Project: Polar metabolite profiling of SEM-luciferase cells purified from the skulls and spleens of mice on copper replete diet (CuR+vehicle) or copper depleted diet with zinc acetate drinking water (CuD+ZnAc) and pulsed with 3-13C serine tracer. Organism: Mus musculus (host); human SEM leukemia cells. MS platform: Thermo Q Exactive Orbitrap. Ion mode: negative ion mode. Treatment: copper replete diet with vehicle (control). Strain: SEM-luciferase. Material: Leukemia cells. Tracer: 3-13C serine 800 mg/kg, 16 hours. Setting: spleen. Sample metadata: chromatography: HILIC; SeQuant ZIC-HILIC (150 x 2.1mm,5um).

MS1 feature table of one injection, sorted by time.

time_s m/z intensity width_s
595 243.063 3.3e5 46
595 284.268 3.3e5 25
595 236.903 3.3e5 10
595 314.994 3.2e5 11
595 366.041 3.2e5 5
595 96.944 3.2e5 14
595 351.095 2.7e5 8
596 261.110 2.4e6 11
596 377.018 1.9e6 10
596 198.918 1.3e6 21
596 395.029 9.0e5 13
596 118.952 8.8e5 35
596 359.087 5.1e5 11
596 185.010 4.7e5 40
596 392.017 4.3e5 31
596 407.085 4.0e5 36
596 229.987 2.6e5 14
597 96.972 2.1e6 15
597 133.008 1.0e6 16
597 270.987 1.0e6 28
597 96.973 9.2e5 6
597 254.914 5.9e5 18
597 243.099 4.1e5 10
599 393.013 1.4e6 13
599 205.160 7.8e5 98
599 177.005 6.5e5 17
599 320.076 6.2e5 11
599 376.022 5.8e5 8
599 132.972 4.4e5 11
599 196.062 3.4e5 56
599 198.018 2.8e5 13
599 106.023 2.4e5 23
600 277.034 2.1e6 11
600 197.996 1.0e6 18
600 299.016 7.6e5 15
600 276.989 4.9e5 15
600 199.171 4.4e5 22
600 166.051 3.6e5 29
600 133.004 3.5e5 13
600 532.017 3.5e5 8
